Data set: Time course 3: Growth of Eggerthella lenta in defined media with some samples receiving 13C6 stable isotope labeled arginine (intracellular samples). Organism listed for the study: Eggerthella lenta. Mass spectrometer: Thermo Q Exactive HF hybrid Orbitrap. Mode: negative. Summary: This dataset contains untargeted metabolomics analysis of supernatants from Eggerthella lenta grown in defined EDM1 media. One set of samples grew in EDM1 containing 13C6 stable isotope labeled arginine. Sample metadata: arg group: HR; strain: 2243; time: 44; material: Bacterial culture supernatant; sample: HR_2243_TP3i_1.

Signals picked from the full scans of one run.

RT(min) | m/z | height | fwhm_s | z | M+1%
4.86 | 209.919 | 2.8e4 | 67 | - | -
4.86 | 88.009 | 1.6e4 | 21 | - | -
4.86 | 157.872 | 1.5e4 | 48 | - | -
4.87 | 313.099 | 4.2e4 | 5 | - | -
4.87 | 190.975 | 2.6e4 | 7 | - | -
4.87 | 214.936 | 2.6e4 | 12 | - | -
4.87 | 314.102 | 2.1e4 | 4 | - | -
4.87 | 337.862 | 1.7e4 | 31 | - | -
4.87 | 190.939 | 1.6e4 | 6 | - | -
4.88 | 312.095 | 9.0e4 | 5 | - | -
4.88 | 329.085 | 3.2e4 | 5 | - | -
4.88 | 221.843 | 2.5e4 | 66 | - | -
4.88 | 403.832 | 2.4e4 | 47 | - | -
4.88 | 155.874 | 2.0e4 | 49 | - | -
4.88 | 357.827 | 1.9e4 | 19 | - | -
4.88 | 214.891 | 1.8e4 | 8 | - | -
4.88 | 101.952 | 1.8e4 | 52 | - | -
4.88 | 330.089 | 1.7e4 | 3 | - | -
4.88 | 134.014 | 1.7e4 | 25 | - | -
4.88 | 104.928 | 1.7e4 | 48 | - | -
4.88 | 345.820 | 1.4e4 | 55 | - | -
4.88 | 219.930 | 1.4e4 | 25 | - | -
4.89 | 140.986 | 6.1e4 | 7 | - | -
4.89 | 90.988 | 5.3e4 | 4 | - | -
4.89 | 190.880 | 3.0e4 | 15 | - | -
4.89 | 112.964 | 2.6e4 | 14 | - | -
4.89 | 178.051 | 2.2e4 | 7 | - | -
4.89 | 359.125 | 2.1e4 | 3 | - | -
4.89 | 112.990 | 2.1e4 | 6 | - | -
4.89 | 166.892 | 1.9e4 | 54 | - | -
4.89 | 205.923 | 1.6e4 | 79 | - | -
4.89 | 297.827 | 1.6e4 | 72 | - | -
4.93 | 192.933 | 1.9e4 | 9 | - | -
4.93 | 223.912 | 1.9e4 | 30 | - | -
4.94 | 116.929 | 2.2e5 | 15 | - | -
4.94 | 89.025 | 1.8e5 | 48 | - | -
4.94 | 118.051 | 1.6e5 | 16 | - | -
4.94 | 111.020 | 1.4e5 | 20 | - | -
4.94 | 336.859 | 1.3e5 | 74 | - | -
4.94 | 349.868 | 3.9e4 | 68 | - | -
4.94 | 173.105 | 2.9e4 | 60 | - | -
4.94 | 108.936 | 1.8e4 | 26 | - | -
4.94 | 190.918 | 1.7e4 | 4 | - | -
4.94 | 189.907 | 1.6e4 | 29 | - | -
4.94 | 212.063 | 1.5e4 | 21 | - | -
4.95 | 343.821 | 1.4e4 | 58 | - | -
4.95 | 390.838 | 1.4e4 | 26 | - | -
4.96 | 307.856 | 4.5e4 | 72 | - | -
4.96 | 355.850 | 2.4e4 | 19 | - | -
4.96 | 484.791 | 1.5e4 | 31 | - | -
4.98 | 91.019 | 4.9e4 | 9 | - | -
4.99 | 212.130 | 2.0e4 | 10 | - | -
5.00 | 130.051 | 1.1e5 | 5 | - | -
5.01 | 140.986 | 6.2e4 | 4 | - | -
5.01 | 387.287 | 2.9e4 | 6 | - | -
5.01 | 145.026 | 1.8e4 | 4 | - | -
5.01 | 277.877 | 1.4e4 | 39 | - | -
5.03 | 388.842 | 3.5e4 | 60 | - | -
5.03 | 335.862 | 2.6e4 | 48 | - | -
5.03 | 136.895 | 1.6e4 | 20 | - | -
5.03 | 340.855 | 1.6e4 | 32 | - | -
5.04 | 301.159 | 3.2e4 | 13 | - | -
5.04 | 187.907 | 2.7e4 | 9 | - | -
5.04 | 261.893 | 2.2e4 | 37 | - | -
5.04 | 189.811 | 2.0e4 | 29 | - | -
5.04 | 263.920 | 1.8e4 | 47 | - | -
5.04 | 207.051 | 1.8e4 | 37 | - | -
5.05 | 190.859 | 4.5e4 | 93 | 1 | 20
5.05 | 179.125 | 2.0e4 | 10 | - | -
5.05 | 146.969 | 1.9e4 | 51 | - | -
5.05 | 185.896 | 1.6e4 | 35 | - | -
5.05 | 101.024 | 1.6e4 | 75 | - | -
5.05 | 352.853 | 1.4e4 | 23 | - | -
5.07 | 336.037 | 4.2e4 | 5 | - | -
5.07 | 190.882 | 2.2e4 | 21 | - | -
5.07 | 203.937 | 1.4e4 | 4 | - | -
5.09 | 190.977 | 2.8e4 | 40 | - | -
5.10 | 75.009 | 7.8e4 | 7 | - | -
5.10 | 248.934 | 2.7e4 | 6 | - | -
5.10 | 214.939 | 2.6e4 | 19 | - | -
5.10 | 255.896 | 2.4e4 | 6 | - | -
5.10 | 176.949 | 2.3e4 | 7 | - | -
5.10 | 282.914 | 2.3e4 | 6 | - | -
5.10 | 210.930 | 1.4e4 | 4 | - | -
5.13 | 118.051 | 1.8e5 | 17 | - | -
5.13 | 130.051 | 1.5e5 | 10 | - | -
5.13 | 90.988 | 5.2e4 | 14 | - | -
5.13 | 187.815 | 3.2e4 | 11 | - | -
5.13 | 214.824 | 2.5e4 | 23 | - | -
5.13 | 212.020 | 2.3e4 | 36 | - | -
5.13 | 195.895 | 2.3e4 | 48 | - | -
5.13 | 334.864 | 2.2e4 | 35 | - | -
5.13 | 146.906 | 1.8e4 | 20 | - | -
5.13 | 214.868 | 1.7e4 | 21 | - | -
5.13 | 91.000 | 1.7e4 | 11 | - | -
5.14 | 199.887 | 9.2e4 | 78 | - | -
5.14 | 187.858 | 4.0e4 | 7 | - | -
5.14 | 219.846 | 4.0e4 | 60 | - | -
5.14 | 229.874 | 2.7e4 | 61 | - | -
5.14 | 187.853 | 1.9e4 | 11 | - | -
